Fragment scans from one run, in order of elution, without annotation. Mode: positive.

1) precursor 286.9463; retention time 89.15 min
104.9327 (rel. 100.0) | 154.9567 (rel. 5.3) | 177.0262 (rel. 12.1) | 197.2299 (rel. 4.1) | 204.9626 (rel. 14.4) |
213.1009 (rel. 13.8) | 224.9788 (rel. 4.1) | 226.1053 (rel. 6.2) | 227.1067 (rel. 8.3) | 229.0198 (rel. 16.1) |
239.1300 (rel. 5.6) | 243.0640 (rel. 5.0) | 244.1439 (rel. 5.6) | 245.0671 (rel. 10.4) | 259.2429 (rel. 4.3) |
268.0741 (rel. 8.5) | 269.1061 (rel. 30.1) | 270.1844 (rel. 8.8)

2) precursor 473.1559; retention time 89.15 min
98.0336 (rel. 4.3) | 103.0749 (rel. 8.4) | 104.9914 (rel. 9.8) | 116.9673 (rel. 5.2) | 129.0609 (rel. 3.3) |
132.0833 (rel. 4.3) | 172.0066 (rel. 4.0) | 195.0354 (rel. 73.9) | 237.0821 (rel. 46.5) | 253.9574 (rel. 3.5) |
296.9418 (rel. 6.7) | 305.0887 (rel. 3.7) | 361.1555 (rel. 33.7) | 372.2718 (rel. 3.9) | 377.1461 (rel. 3.2) |
417.2177 (rel. 100.0) | 421.2076 (rel. 4.4)

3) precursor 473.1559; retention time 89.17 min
195.0501 (rel. 8.1) | 236.9962 (rel. 100.0) | 287.0407 (rel. 4.0) | 363.1789 (rel. 3.6) | 385.2734 (rel. 5.2) |
388.0358 (rel. 6.8) | 389.0785 (rel. 3.5) | 391.0868 (rel. 9.7) | 399.2941 (rel. 4.0) | 413.0883 (rel. 18.4) |
414.4047 (rel. 5.6) | 415.3109 (rel. 9.1) | 417.2060 (rel. 87.9) | 431.0180 (rel. 3.9) | 437.4779 (rel. 4.1) |
454.4240 (rel. 9.6) | 455.3611 (rel. 37.0) | 456.2821 (rel. 9.4)

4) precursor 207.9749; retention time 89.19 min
113.1425 (rel. 7.5) | 125.0506 (rel. 6.5) | 137.0146 (rel. 7.5) | 144.0795 (rel. 9.0) | 146.0727 (rel. 11.8) |
148.1252 (rel. 28.5) | 150.0549 (rel. 14.6) | 151.0809 (rel. 23.6) | 151.9461 (rel. 14.1) | 161.0728 (rel. 7.9) |
165.1492 (rel. 25.8) | 165.9812 (rel. 57.4) | 166.9566 (rel. 26.9) | 179.1556 (rel. 14.3) | 180.1356 (rel. 14.2) |
189.1862 (rel. 17.9) | 190.1516 (rel. 100.0) | 191.1156 (rel. 26.5)

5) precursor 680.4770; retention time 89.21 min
309.1544 (rel. 9.6) | 437.3655 (rel. 8.9) | 452.1816 (rel. 9.0) | 562.3781 (rel. 12.4) | 567.3733 (rel. 11.6) |
595.1534 (rel. 49.9) | 596.0260 (rel. 9.0) | 598.1965 (rel. 8.7) | 599.2526 (rel. 11.2) | 606.2200 (rel. 9.0) |
608.5507 (rel. 10.6) | 620.3515 (rel. 42.2) | 621.2704 (rel. 17.2) | 622.5410 (rel. 44.1) | 623.5681 (rel. 13.6) |
624.5248 (rel. 33.6) | 662.5430 (rel. 100.0) | 663.5017 (rel. 76.1)

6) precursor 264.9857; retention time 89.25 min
221.9922 (rel. 7.2) | 222.9761 (rel. 100.0) | 223.9776 (rel. 31.8) | 224.9786 (rel. 5.3) | 247.2415 (rel. 4.0) |
247.9704 (rel. 2.3) | 264.9862 (rel. 77.6)

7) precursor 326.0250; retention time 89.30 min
222.9932 (rel. 3.5) | 223.9776 (rel. 6.3) | 224.9781 (rel. 34.4) | 266.0050 (rel. 41.3) | 266.9883 (rel. 100.0)

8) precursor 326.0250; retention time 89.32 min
193.1212 (rel. 3.8) | 212.1607 (rel. 5.0) | 240.9284 (rel. 4.1) | 243.9757 (rel. 3.3) | 251.1045 (rel. 3.8) |
252.2115 (rel. 3.6) | 263.2722 (rel. 5.8) | 265.0500 (rel. 12.5) | 266.0016 (rel. 100.0) | 267.0379 (rel. 27.9) |
268.1722 (rel. 4.8) | 284.1598 (rel. 6.2) | 289.3110 (rel. 3.7) | 290.2787 (rel. 5.8) | 291.2266 (rel. 4.3) |
307.1953 (rel. 20.1) | 308.2387 (rel. 43.2) | 309.2355 (rel. 11.8)

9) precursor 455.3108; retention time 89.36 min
209.1118 (rel. 10.2) | 251.1327 (rel. 10.6) | 315.1613 (rel. 18.3) | 323.1683 (rel. 18.4) | 325.2123 (rel. 15.7) |
329.2398 (rel. 24.5) | 367.2285 (rel. 20.5) | 370.1378 (rel. 12.0) | 371.0337 (rel. 30.9) | 373.0351 (rel. 50.0) |
381.1731 (rel. 23.3) | 395.2282 (rel. 59.5) | 396.2311 (rel. 10.6) | 397.2022 (rel. 27.3) | 411.1396 (rel. 12.6) |
413.3791 (rel. 20.0) | 437.3477 (rel. 100.0) | 438.4034 (rel. 25.1)

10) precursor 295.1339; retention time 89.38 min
123.0763 (rel. 9.9) | 139.0007 (rel. 4.9) | 157.0534 (rel. 5.1) | 179.0447 (rel. 11.9) | 193.1557 (rel. 6.0) |
207.0440 (rel. 9.8) | 221.1524 (rel. 8.3) | 235.0938 (rel. 25.9) | 236.0961 (rel. 5.4) | 237.0440 (rel. 27.5) |
239.1409 (rel. 4.9) | 249.1672 (rel. 10.3) | 253.1827 (rel. 8.6) | 259.1324 (rel. 10.9) | 267.2780 (rel. 8.3) |
276.2662 (rel. 8.0) | 277.1769 (rel. 100.0) | 278.1885 (rel. 14.8)

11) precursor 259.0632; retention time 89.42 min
156.8513 (rel. 32.5) | 161.1839 (rel. 7.0) | 177.0564 (rel. 20.0) | 185.1420 (rel. 11.7) | 198.1297 (rel. 5.5) |
199.1138 (rel. 27.2) | 201.1553 (rel. 8.5) | 203.2370 (rel. 7.1) | 213.2705 (rel. 11.0) | 215.1038 (rel. 7.1) |
216.0887 (rel. 7.8) | 217.0161 (rel. 100.0) | 217.9167 (rel. 6.2) | 223.1643 (rel. 8.9) | 231.1074 (rel. 8.4) |
240.1783 (rel. 9.9) | 241.1479 (rel. 67.4) | 242.1694 (rel. 14.6)

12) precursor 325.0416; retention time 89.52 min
180.9890 (rel. 9.2) | 193.1806 (rel. 7.8) | 225.0915 (rel. 6.9) | 237.0944 (rel. 6.9) | 243.0633 (rel. 11.7) |
251.2699 (rel. 6.0) | 263.2941 (rel. 6.1) | 265.0617 (rel. 100.0) | 265.9791 (rel. 25.4) | 267.1033 (rel. 19.8) |
268.3060 (rel. 4.6) | 279.2031 (rel. 7.1) | 283.2637 (rel. 8.7) | 289.3165 (rel. 12.0) | 296.3294 (rel. 4.2) |
306.3127 (rel. 17.2) | 307.2188 (rel. 83.7) | 308.0674 (rel. 8.6)

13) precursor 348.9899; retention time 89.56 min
179.1633 (rel. 12.9) | 186.9420 (rel. 15.4) | 195.1261 (rel. 7.1) | 221.0642 (rel. 8.2) | 261.1576 (rel. 18.2) |
266.9418 (rel. 52.6) | 275.2049 (rel. 7.2) | 288.2839 (rel. 9.7) | 289.2360 (rel. 39.9) | 291.0507 (rel. 22.7) |
305.2405 (rel. 15.0) | 307.2379 (rel. 10.4) | 313.2051 (rel. 17.5) | 321.3289 (rel. 11.6) | 330.2821 (rel. 13.9) |
331.2704 (rel. 100.0) | 332.2170 (rel. 17.8) | 340.2351 (rel. 8.7)

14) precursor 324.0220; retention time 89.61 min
123.1003 (rel. 6.7) | 179.0862 (rel. 7.8) | 180.0909 (rel. 9.4) | 239.1141 (rel. 18.1) | 263.2348 (rel. 13.6) |
264.0671 (rel. 63.0) | 265.0143 (rel. 48.8) | 266.0846 (rel. 25.2) | 280.3094 (rel. 7.4) | 281.1604 (rel. 13.9) |
282.2337 (rel. 12.4) | 287.3116 (rel. 7.6) | 289.3457 (rel. 7.0) | 292.2443 (rel. 6.7) | 295.2881 (rel. 8.0) |
305.2991 (rel. 54.0) | 306.2294 (rel. 100.0) | 307.1500 (rel. 36.8)

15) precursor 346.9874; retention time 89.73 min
177.1216 (rel. 13.5) | 187.0114 (rel. 12.9) | 189.1187 (rel. 11.3) | 223.1133 (rel. 11.6) | 262.1127 (rel. 17.7) |
264.9524 (rel. 26.5) | 285.2966 (rel. 11.4) | 287.1568 (rel. 39.7) | 289.1594 (rel. 37.6) | 290.1466 (rel. 9.7) |
301.3265 (rel. 20.2) | 303.2248 (rel. 9.2) | 305.2175 (rel. 18.0) | 306.0479 (rel. 11.0) | 311.2082 (rel. 11.8) |
328.3062 (rel. 20.7) | 329.2494 (rel. 100.0) | 330.2877 (rel. 24.5)

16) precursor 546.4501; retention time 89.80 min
414.2532 (rel. 6.5) | 447.4074 (rel. 21.0) | 461.1299 (rel. 16.5) | 462.1017 (rel. 6.5) | 464.1637 (rel. 6.9) |
465.2635 (rel. 8.5) | 485.7713 (rel. 7.7) | 486.5461 (rel. 23.7) | 487.3185 (rel. 14.9) | 488.2957 (rel. 12.4) |
489.2848 (rel. 11.2) | 502.4201 (rel. 4.9) | 503.3073 (rel. 9.6) | 510.2826 (rel. 7.4) | 511.3550 (rel. 9.7) |
527.9212 (rel. 5.9) | 528.6025 (rel. 52.6) | 529.4039 (rel. 100.0)

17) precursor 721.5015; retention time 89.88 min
110.0166 (rel. 6.3) | 115.0202 (rel. 6.2) | 147.8492 (rel. 6.2) | 184.0726 (rel. 100.0) | 185.0761 (rel. 10.3) |
351.9472 (rel. 6.0) | 353.4034 (rel. 5.7) | 400.9953 (rel. 23.0) | 447.4455 (rel. 7.3) | 480.8123 (rel. 6.8) |
482.3609 (rel. 8.1) | 560.5254 (rel. 7.8)

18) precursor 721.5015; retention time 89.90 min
183.9861 (rel. 20.9) | 483.5153 (rel. 10.1) | 537.6967 (rel. 10.5) | 575.6392 (rel. 15.9) | 597.6169 (rel. 9.3) |
633.4684 (rel. 12.5) | 636.1542 (rel. 31.6) | 637.1793 (rel. 16.5) | 639.4210 (rel. 27.1) | 640.3105 (rel. 13.6) |
661.5787 (rel. 66.8) | 662.8112 (rel. 12.2) | 663.6759 (rel. 27.7) | 677.8107 (rel. 12.7) | 685.6703 (rel. 9.8) |
702.7457 (rel. 17.3) | 703.7020 (rel. 100.0) | 704.6648 (rel. 34.3)

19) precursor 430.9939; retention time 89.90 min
98.9835 (rel. 100.0) | 104.9917 (rel. 87.7) | 176.0123 (rel. 3.1) | 184.9859 (rel. 4.9) | 208.9525 (rel. 47.1) |
210.9493 (rel. 26.3) | 214.9591 (rel. 3.0) | 227.0371 (rel. 3.2) | 242.8421 (rel. 3.4) | 256.0883 (rel. 3.0) |
270.9805 (rel. 3.5) | 311.2932 (rel. 63.8) | 312.2961 (rel. 15.0) | 316.9237 (rel. 6.4) | 320.9182 (rel. 8.2) |
342.0139 (rel. 6.5) | 343.0140 (rel. 10.4) | 361.0266 (rel. 6.3)

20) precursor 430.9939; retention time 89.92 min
104.9264 (rel. 15.9) | 237.0306 (rel. 18.5) | 311.2841 (rel. 100.0) | 312.2982 (rel. 26.5) | 318.8861 (rel. 45.6) |
320.8181 (rel. 82.1) | 341.0657 (rel. 8.9) | 343.0688 (rel. 24.9) | 346.1082 (rel. 9.9) | 348.9928 (rel. 51.1) |
371.1477 (rel. 32.4) | 373.1124 (rel. 20.0) | 387.1834 (rel. 11.5) | 388.3498 (rel. 11.5) | 395.2556 (rel. 12.7) |
412.2824 (rel. 17.6) | 413.2403 (rel. 57.8) | 414.2310 (rel. 14.4)

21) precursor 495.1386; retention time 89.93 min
259.0639 (rel. 100.0) | 327.0764 (rel. 7.8) | 383.1393 (rel. 34.6) | 439.2017 (rel. 58.9)

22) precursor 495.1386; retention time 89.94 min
259.0201 (rel. 100.0) | 349.1913 (rel. 2.4) | 363.3091 (rel. 2.3) | 365.2237 (rel. 2.3) | 383.2070 (rel. 4.4) |
407.3444 (rel. 2.2) | 413.2740 (rel. 8.6) | 435.2983 (rel. 8.9) | 437.2814 (rel. 4.9) | 439.2398 (rel. 68.6) |
453.2501 (rel. 3.3) | 459.4546 (rel. 2.4) | 476.4645 (rel. 8.8) | 477.4155 (rel. 17.2) | 478.3755 (rel. 2.7)

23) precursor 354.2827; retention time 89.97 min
103.0256 (rel. 100.0) | 123.0479 (rel. 2.0) | 175.0505 (rel. 52.8) | 267.1637 (rel. 3.4) | 269.1090 (rel. 2.9) |
272.0875 (rel. 3.9) | 273.1469 (rel. 2.8) | 294.2389 (rel. 4.8) | 295.1394 (rel. 2.6) | 296.2418 (rel. 5.2) |
312.1518 (rel. 2.0) | 318.3443 (rel. 3.6) | 319.1835 (rel. 3.0) | 336.3488 (rel. 22.8) | 337.3290 (rel. 26.9)

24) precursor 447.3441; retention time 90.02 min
83.0505 (rel. 2.1) | 85.0423 (rel. 26.3) | 99.0213 (rel. 23.4) | 141.0036 (rel. 84.3) | 148.9240 (rel. 7.9) |
286.8096 (rel. 2.5) | 289.0557 (rel. 100.0) | 307.1589 (rel. 38.3) | 387.1250 (rel. 3.3) | 429.2941 (rel. 10.3) |
431.1352 (rel. 4.4)

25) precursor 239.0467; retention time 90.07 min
116.9675 (rel. 63.5) | 117.9709 (rel. 28.2) | 134.9784 (rel. 4.2) | 135.9812 (rel. 2.5) | 138.0001 (rel. 47.5) |
138.9837 (rel. 2.7) | 156.0105 (rel. 3.4) | 161.9998 (rel. 24.2) | 179.0265 (rel. 50.9) | 180.0106 (rel. 2.8) |
180.9944 (rel. 29.1) | 182.1533 (rel. 14.7) | 195.0355 (rel. 36.8) | 196.0389 (rel. 100.0) | 196.1691 (rel. 3.8) |
197.0402 (rel. 64.5) | 221.2014 (rel. 3.3) | 222.1850 (rel. 6.9)

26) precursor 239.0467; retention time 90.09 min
89.0390 (rel. 2.5) | 124.1292 (rel. 3.0) | 125.0801 (rel. 2.3) | 133.0570 (rel. 5.4) | 164.1935 (rel. 3.5) |
175.1395 (rel. 2.4) | 178.9798 (rel. 93.8) | 179.8742 (rel. 4.8) | 181.0578 (rel. 5.2) | 182.2037 (rel. 6.2) |
193.2321 (rel. 6.9) | 195.0359 (rel. 39.4) | 196.0324 (rel. 100.0) | 197.0334 (rel. 58.5) | 203.2305 (rel. 2.2) |
220.2570 (rel. 3.9) | 221.1777 (rel. 45.4) | 222.2086 (rel. 10.7)

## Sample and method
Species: Homo sapiens
Instrument: LTQ Orbitrap Velos
Time: 7 hours
Method: lipidomics, positive mode
Material: Calu-3 2B4 cells
Treatment: MERS-CoV delta4b mutant infection
Project: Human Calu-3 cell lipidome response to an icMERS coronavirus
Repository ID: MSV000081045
